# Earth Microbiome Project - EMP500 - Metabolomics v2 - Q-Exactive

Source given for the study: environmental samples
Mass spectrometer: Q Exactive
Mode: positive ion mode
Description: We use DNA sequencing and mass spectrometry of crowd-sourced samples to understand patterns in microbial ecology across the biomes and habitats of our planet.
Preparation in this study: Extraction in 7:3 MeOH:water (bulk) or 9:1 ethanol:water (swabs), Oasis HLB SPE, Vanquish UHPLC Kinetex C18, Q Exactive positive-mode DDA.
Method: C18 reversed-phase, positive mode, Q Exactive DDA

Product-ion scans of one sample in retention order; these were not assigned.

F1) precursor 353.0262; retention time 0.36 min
intense, > 40 % | 353.0272
moderate, 10–40 % | 96.9571	265.0476	309.0372
faint, ≤ 10 % | 87.9024	167.9937	183.9892	186.0050	209.7769	217.1357	247.0394

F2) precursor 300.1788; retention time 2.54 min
intense, > 40 % | 170.0789
moderate, 10–40 % | 123.1168	171.1254	300.1779
faint, ≤ 10 % | 202.1065

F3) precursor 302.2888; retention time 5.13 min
intense, > 40 % | 241.2357
faint, ≤ 10 % | 102.0918	162.9883	281.3358

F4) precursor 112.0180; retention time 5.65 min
intense, > 40 % | 70.9421	88.9525	89.0020	98.0073
moderate, 10–40 % | 106.9629

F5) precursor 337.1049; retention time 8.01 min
intense, > 40 % | 64.9778
moderate, 10–40 % | 200.9527	337.1040
faint, ≤ 10 % | 90.9411	140.0559	157.9945	300.0523	310.7581

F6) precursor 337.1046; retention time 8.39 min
intense, > 40 % | 64.9779
moderate, 10–40 % | 200.9521	337.1037
faint, ≤ 10 % | 227.0853

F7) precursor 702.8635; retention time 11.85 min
intense, > 40 % | 90.9766	158.9641	226.9516
moderate, 10–40 % | 362.9250
faint, ≤ 10 % | 294.9394

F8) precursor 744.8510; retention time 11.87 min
intense, > 40 % | 64.9778	200.9522
moderate, 10–40 % | 336.9275
faint, ≤ 10 % | 90.9760	91.8647	93.9351	138.1164	158.9639	226.9514	244.8392	354.7668	416.8560	703.9921

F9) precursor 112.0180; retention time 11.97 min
intense, > 40 % | 70.9421	88.9524	89.0020	98.0072
moderate, 10–40 % | 106.9629
faint, ≤ 10 % | 88.0043

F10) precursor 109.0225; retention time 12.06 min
intense, > 40 % | 67.9353	86.0065
faint, ≤ 10 % | 68.9431	72.9375	77.0013	85.9456	90.9478	95.0117	103.9560

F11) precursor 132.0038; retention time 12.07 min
intense, > 40 % | 72.9374	88.0043	90.9478	113.9638	122.0193
moderate, 10–40 % | 62.9295	89.0020	90.9033	97.0096	98.0074	99.0033	108.9584	121.9662
faint, ≤ 10 % | 115.9641

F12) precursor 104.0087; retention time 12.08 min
intense, > 40 % | 97.0077
moderate, 10–40 % | 62.9295	78.9973
faint, ≤ 10 % | 60.9869	99.0033
